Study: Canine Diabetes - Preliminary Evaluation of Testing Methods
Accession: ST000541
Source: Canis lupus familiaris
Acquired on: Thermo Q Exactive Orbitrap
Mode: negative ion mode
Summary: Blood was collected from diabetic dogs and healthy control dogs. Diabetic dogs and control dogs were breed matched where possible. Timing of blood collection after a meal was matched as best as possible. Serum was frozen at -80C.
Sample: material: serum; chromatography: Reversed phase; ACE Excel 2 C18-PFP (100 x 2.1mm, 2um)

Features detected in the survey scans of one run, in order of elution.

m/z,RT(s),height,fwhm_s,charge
832.538,40,1.5e5,1,-
583.665,40,1.2e5,2,-
648.637,41,4.8e5,2,-
706.597,41,2.7e5,2,-
584.644,41,2.7e5,2,-
614.642,41,2.1e5,2,-
704.600,41,2.0e5,2,-
555.685,41,1.9e5,1,1
609.628,41,1.8e5,2,-
468.725,41,1.5e5,2,-
585.664,41,1.4e5,1,-
764.556,41,1.4e5,2,-
613.644,41,1.4e5,2,-
643.621,41,1.3e5,2,-
544.699,41,1.0e5,2,-
638.608,41,6.4e5,2,1
518.698,41,4.5e5,2,-
350.811,41,3.9e5,2,-
408.770,41,3.5e5,2,-
516.655,41,2.6e5,2,-
824.510,41,2.5e5,1,-
698.565,41,2.4e5,2,-
575.635,41,2.1e5,2,-
517.676,41,2.1e5,2,-
594.584,41,1.9e5,2,-
400.738,41,1.7e5,2,-
600.603,41,1.7e5,2,-
746.493,41,1.7e5,2,-
808.454,41,1.7e5,1,-
661.574,41,1.5e5,2,-
756.522,41,1.3e5,2,-
546.654,41,1.3e5,2,-
565.605,41,1.3e5,2,-
219.877,41,1.3e5,2,-
672.601,41,1.2e5,1,-
766.551,41,1.1e5,1,-
748.488,41,1.1e5,2,-
695.568,41,9.1e4,2,-
398.741,41,6.4e5,2,-
804.454,41,5.8e5,2,-
628.579,41,5.5e5,2,1
802.459,41,4.9e5,2,-
806.455,41,4.5e5,2,-
574.615,41,4.2e5,2,-
814.480,41,4.1e5,2,-
636.611,41,4.1e5,2,1
686.539,41,3.8e5,2,1
696.569,41,3.1e5,2,-
603.615,41,2.0e5,2,-
598.616,41,2.0e5,2,-
657.558,41,1.8e5,2,-
633.593,41,1.8e5,2,-
342.779,41,1.7e5,2,-
822.513,41,1.7e5,2,-
627.580,41,1.7e5,1,-
605.612,41,1.7e5,2,-
608.635,41,1.6e5,2,-
545.657,41,1.6e5,1,-
663.571,41,1.6e5,2,-
624.563,41,1.5e5,2,-
670.559,41,1.4e5,1,1
666.591,41,1.4e5,1,-
105.957,41,1.3e5,3,-
613.599,41,1.3e5,2,-
667.586,41,1.2e5,2,-
608.585,41,1.2e5,2,-
607.630,41,9.7e4,2,-
603.570,41,8.7e4,2,-
812.484,41,3.2e5,2,-
658.560,41,1.9e5,2,-
754.525,41,1.7e5,2,-
507.648,41,1.7e5,2,-
625.561,41,1.6e5,2,-
606.652,41,1.5e5,2,-
652.540,41,1.5e5,2,-
547.653,41,1.2e5,1,-
541.640,41,1.0e5,2,-
673.598,41,1.0e5,2,-
704.506,41,1.0e5,2,-
536.627,41,9.0e4,2,-
518.652,41,8.2e4,1,-
458.697,41,3.5e5,2,-
576.658,41,3.4e5,2,-
360.794,41,3.1e5,2,-
422.747,41,2.5e5,2,-
599.600,41,2.1e5,2,-
476.712,41,1.9e5,2,-
832.451,41,1.6e5,2,-
744.498,41,1.5e5,2,-
641.577,41,1.5e5,1,-
654.583,41,1.5e5,2,-
551.670,41,1.4e5,2,-
659.555,41,1.4e5,2,-
595.583,41,1.3e5,2,-
702.511,41,1.3e5,1,-
691.551,41,1.2e5,2,-
654.537,41,1.2e5,2,-
683.518,41,1.2e5,2,-
534.671,41,1.2e5,2,-
836.404,41,1.1e5,1,-
602.615,41,9.5e4,2,-
864.404,41,8.8e4,1,-
470.677,41,5.4e5,2,-
234.848,41,4.9e5,2,-
524.687,41,4.7e5,2,-
288.769,41,4.4e5,3,-
596.623,41,4.2e5,2,-
508.670,41,4.2e5,2,-
566.626,41,4.0e5,2,-
588.593,41,3.9e5,2,-
528.636,41,3.4e5,2,-
626.583,41,3.3e5,2,-
594.626,41,3.1e5,2,-
472.675,41,2.9e5,2,-
538.665,41,2.6e5,2,-
530.634,41,2.6e5,2,-
818.427,41,2.4e5,2,-
306.830,41,2.0e5,2,-
604.613,41,2.0e5,2,-
800.457,41,1.8e5,2,-
828.459,41,1.8e5,2,-
356.757,41,1.8e5,2,-
662.571,41,1.7e5,2,-
607.585,41,1.4e5,1,-
548.693,41,1.4e5,2,-
623.564,41,1.4e5,2,-
617.614,41,1.3e5,1,-
576.611,41,1.3e5,2,-
666.544,41,1.3e5,1,-
604.568,41,1.2e5,2,-
637.563,41,1.2e5,2,-
652.587,41,1.2e5,1,-
862.407,41,1.0e5,1,-
614.596,41,9.9e4,1,-
302.835,42,5.3e5,2,-
468.680,42,5.3e5,2,-
586.594,42,5.2e5,2,-
236.845,42,5.1e5,2,-
410.721,42,4.8e5,2,-
354.759,42,4.5e5,2,-
362.791,42,4.4e5,2,-
584.597,42,3.7e5,2,-
480.706,42,3.5e5,2,-
536.667,42,3.0e5,2,-
822.421,42,3.0e5,2,-
364.788,42,2.4e5,2,-
408.724,42,2.4e5,2,-
830.454,42,2.3e5,2,-
466.683,42,2.3e5,2,-
418.753,42,2.1e5,2,-
488.737,42,2.1e5,2,-
199.033,42,2.0e5,1,-
604.655,42,1.9e5,2,-
644.551,42,1.7e5,2,-
142.012,42,1.6e5,2,-
540.661,42,1.5e5,2,-
590.584,42,1.4e5,2,-
612.598,42,1.4e5,2,-
482.703,42,1.4e5,2,-
646.546,42,1.2e5,2,-
824.424,42,1.0e5,2,-
300.749,42,9.2e4,2,-
164.909,42,5.3e5,3,-
304.832,42,5.0e5,2,-
350.765,42,4.3e5,2,-
228.813,42,3.8e5,3,-
420.750,42,3.1e5,2,-
820.425,42,3.0e5,2,-
526.638,42,2.7e5,2,-
244.877,42,2.5e5,3,-
298.798,42,1.9e5,2,-
246.874,42,1.6e5,2,-
546.696,42,1.6e5,2,-
490.735,42,1.3e5,2,-
582.601,42,1.3e5,2,-
231.099,42,1.2e5,2,-
524.643,42,9.8e4,2,-
474.672,42,9.7e4,1,-
588.636,42,9.4e4,2,-
191.995,42,6.5e5,2,-
478.708,42,4.6e5,2,-
118.931,42,4.1e5,3,-
412.718,42,3.6e5,2,-
238.842,42,2.0e5,2,-
163.991,42,1.9e5,1,-
428.781,42,1.4e5,2,-
128.960,42,1.3e5,1,-
120.928,42,1.3e5,2,-
690.533,42,1.2e5,1,-
661.528,42,1.1e5,2,-
156.976,42,1.1e5,1,-
149.046,42,6.5e5,1,-
161.994,42,4.9e5,2,-
156.028,42,2.3e5,1,-
284.098,42,6.3e5,1,-
578.563,42,5.4e5,2,-
812.394,42,4.9e5,2,-
574.568,42,4.7e5,2,-
810.392,42,4.3e5,2,-
808.398,42,4.1e5,1,-
790.430,42,4.0e5,1,-
580.560,42,3.6e5,2,-
814.390,42,3.3e5,2,-
334.126,42,3.0e5,1,-
74.024,42,3.0e5,1,-
85.029,42,2.6e5,2,-
656.516,42,2.1e5,1,-
692.483,42,2.0e5,1,-
114.020,42,1.2e5,2,-
274.792,43,6.5e5,3,-
518.607,43,6.5e5,1,-
460.648,43,6.2e5,2,-
448.668,43,5.9e5,1,-
402.689,43,5.9e5,2,-
400.692,43,5.8e5,1,-
498.638,43,5.5e5,1,-
678.505,43,5.5e5,1,-
390.709,43,4.9e5,1,-
798.415,43,4.5e5,3,-
676.508,43,4.4e5,1,-
458.651,43,4.3e5,2,-
520.604,43,4.3e5,1,-
616.553,43,4.1e5,1,-
332.751,43,4.1e5,3,-
556.597,43,4.0e5,3,-
516.610,43,4.0e5,1,-
566.582,43,4.0e5,3,-
190.039,43,3.8e5,1,-
462.645,43,3.7e5,2,-
736.463,43,3.3e5,1,-
340.737,43,3.3e5,2,-
800.414,43,3.2e5,1,-
674.512,43,3.0e5,1,-
636.521,43,2.9e5,1,-
622.544,43,2.9e5,1,-
508.624,43,2.7e5,1,-
346.728,43,2.5e5,3,-
649.526,43,2.5e5,1,-
522.601,43,2.4e5,1,-
398.695,43,2.2e5,2,-
738.464,43,2.1e5,2,-
572.571,43,2.0e5,1,-
634.524,43,1.9e5,1,-
568.579,43,1.7e5,1,-
816.388,43,1.7e5,1,-
650.526,43,1.7e5,1,-
649.630,43,1.6e5,1,-
140.873,43,1.5e5,1,-
192.036,43,1.5e5,1,-
514.613,43,1.4e5,2,-
591.671,43,1.3e5,1,-
582.556,43,1.3e5,2,-
164.836,43,6.5e5,1,-
344.731,43,6.0e5,2,-
224.819,43,5.9e5,3,-
136.878,43,4.1e5,2,-
404.686,43,3.6e5,1,-
132.868,43,3.4e5,1,-
610.728,43,3.2e5,1,-
134.865,43,3.0e5,1,-
269.980,43,2.6e5,1,-
271.977,43,2.6e5,1,-
589.673,43,2.5e5,1,-
550.772,43,2.4e5,1,-
556.764,43,2.4e5,1,-
274.989,43,2.3e5,1,-
286.843,43,2.2e5,1,-
510.784,43,1.5e5,1,-
415.797,43,6.2e5,1,-
492.814,43,5.5e5,1,-
359.835,43,5.1e5,1,-
552.769,43,4.7e5,1,-
554.765,43,4.3e5,1,-
612.725,43,4.2e5,1,-
473.756,43,4.1e5,1,-
413.801,43,4.0e5,1,-
498.805,43,3.8e5,1,-
100.004,43,3.7e5,1,-
670.685,43,3.5e5,1,-
417.794,43,3.4e5,1,-
475.753,43,2.9e5,1,-
284.846,43,2.7e5,2,-
440.847,43,2.5e5,1,-
148.944,43,2.5e5,2,-
452.827,43,2.4e5,1,-
614.723,43,2.2e5,1,-
334.911,43,2.1e5,1,-
382.957,43,2.0e5,1,-
328.965,43,6.4e5,1,-
138.875,43,6.2e5,2,-
176.010,43,6.1e5,2,-
332.947,43,5.4e5,1,-
380.890,43,4.8e5,1,-
446.881,43,4.5e5,1,-
301.876,43,4.1e5,1,-
330.948,43,3.8e5,2,-
289.021,43,3.8e5,1,-
350.017,43,3.5e5,1,-
276.954,43,3.3e5,1,-
330.966,43,3.2e5,1,-
249.954,43,3.1e5,1,-
307.913,43,3.0e5,1,-
444.883,43,3.0e5,1,-
243.918,43,3.0e5,1,-
273.005,43,2.9e5,2,-
231.063,43,2.7e5,1,-
386.924,43,2.6e5,1,-
407.975,43,2.4e5,1,-
326.995,43,2.4e5,1,-
336.909,43,2.0e5,1,-
233.024,43,2.0e5,3,-
204.906,43,2.0e5,1,-
174.017,43,1.9e5,1,-
292.059,43,5.8e5,1,-
313.113,43,4.2e5,1,-
211.079,43,4.1e5,2,-
283.001,43,4.0e5,1,-
170.855,43,3.0e5,2,-
245.057,43,2.9e5,1,-
338.963,43,2.7e5,1,-
388.922,43,2.4e5,1,-
197.940,43,2.3e5,1,-
81.978,43,2.3e5,1,-
254.044,43,2.0e5,1,-
125.007,43,2.0e5,2,-
111.009,43,1.8e5,2,-
170.994,43,1.2e5,1,-
341.016,44,4.2e5,1,-
343.014,44,3.2e5,1,-
146.993,44,2.1e5,1,-
253.010,44,1.9e5,2,-
247.023,44,1.1e5,2,-
231.027,44,5.9e5,2,-
285.055,44,5.7e5,1,-
157.014,44,4.6e5,3,-
142.998,44,3.4e5,2,-
149.045,44,3.0e5,1,-
219.044,44,2.7e5,3,-
286.059,44,2.5e5,1,-
161.009,44,6.4e5,2,-
71.013,44,4.6e5,3,-
99.008,44,4.0e5,3,-
127.004,44,3.6e5,2,-
130.998,44,3.5e5,1,-
216.691,44,3.5e5,2,-
141.019,44,3.1e5,1,-
205.000,44,2.5e5,1,-
205.035,44,2.5e5,2,-
115.040,44,1.3e5,3,-
239.041,44,4.7e5,2,-
147.030,44,4.6e5,9,-
182.950,44,2.7e5,2,-
186.989,44,2.0e5,2,-
249.021,44,9.7e4,1,-
146.059,44,6.2e5,2,-
183.007,44,5.7e5,3,-
267.036,44,5.3e5,2,-
132.030,44,5.0e5,3,-
217.364,44,4.9e5,2,-
275.053,44,4.8e5,2,-
162.041,44,4.4e5,2,-
150.023,44,4.2e5,2,-
207.015,44,4.0e5,2,-
219.015,44,3.4e5,3,-
166.028,44,3.1e5,3,-
143.046,44,2.5e5,2,-
157.009,44,2.0e5,2,-
135.993,44,1.1e5,1,-
149.009,44,9.7e4,2,-
547.170,44,4.7e5,2,-
166.044,44,4.3e5,4,-
251.041,44,3.5e5,4,-
237.025,44,3.3e5,2,-
189.035,44,3.2e5,2,-
100.016,44,3.1e5,2,-
410.099,44,2.9e5,1,-
160.038,44,2.8e5,2,-
231.009,44,2.3e5,2,-
363.075,44,8.6e4,1,-
261.983,45,6.2e5,3,-
167.997,45,5.8e5,2,-
381.085,45,3.2e5,2,-
230.984,45,2.8e5,2,-
232.982,45,1.7e5,2,-
364.093,45,1.1e5,2,-
215.951,45,1.1e5,1,-
264.991,45,8.9e4,2,-
179.012,45,7.5e4,2,-
555.155,45,6.4e5,1,-
352.094,45,6.0e5,2,-
209.030,45,6.0e5,5,-
240.033,45,4.6e5,2,-
554.158,45,3.6e5,1,-
339.110,45,3.2e5,2,-
245.043,45,3.0e5,5,-
140.002,45,2.2e5,2,-
305.055,45,2.0e5,2,-
222.034,45,2.0e5,2,-
136.007,45,8.0e4,2,-
402.086,45,7.7e4,1,-
